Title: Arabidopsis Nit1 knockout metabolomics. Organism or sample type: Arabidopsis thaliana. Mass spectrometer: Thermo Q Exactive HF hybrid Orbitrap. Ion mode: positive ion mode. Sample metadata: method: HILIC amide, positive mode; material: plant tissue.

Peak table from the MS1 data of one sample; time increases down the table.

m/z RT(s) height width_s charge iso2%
147.0476 195 1.0e7 7 - -
100.0758 195 8.5e6 6 1 -
100.1122 195 3.5e7 3 - -
151.0425 196 8.0e6 4 1 4
231.1165 197 1.1e7 4 1 -
221.1215 198 4.8e7 7 1 -
220.1182 200 4.7e8 7 - -
225.0760 201 4.1e8 7 1 1
207.0655 201 1.9e8 7 1 1
404.1557 201 7.1e7 5 1 3
355.1028 201 2.0e7 4 1 3
425.0850 201 1.8e7 4 1 7
209.1539 201 1.4e7 6 1 -
193.0498 201 1.4e7 4 1 -
387.1291 201 9.9e6 7 1 -
128.0820 203 1.7e7 2 1 -
207.1382 207 9.7e7 8 1 1
404.2285 207 1.9e7 8 1 -
387.2019 207 1.4e7 8 1 3
192.0769 207 7.8e6 2 1 -
225.1487 209 1.5e7 8 1 -
138.0551 212 2.0e7 4 1 -
130.0653 214 1.9e7 2 1 -
162.0552 217 2.4e7 6 1 -
159.0443 217 9.1e6 6 - -
130.0501 220 1.6e7 34 1 2
100.0759 225 8.9e6 14 - -
100.0758 232 9.1e6 35 - -
289.0558 252 1.7e7 12 1 2
360.1659 260 9.1e6 10 - -
289.0923 260 8.4e6 8 1 2
390.1765 261 1.3e7 7 1 3
193.0863 261 8.8e6 7 1 -
136.0620 263 7.1e7 2 1 -
136.0620 266 1.1e8 2 1 -
100.0759 267 8.7e6 9 - -
162.0763 270 1.4e7 5 1 1
104.1071 272 1.6e7 12 1 -
289.1262 278 9.3e6 3 1 2
305.1002 278 7.7e6 3 - -
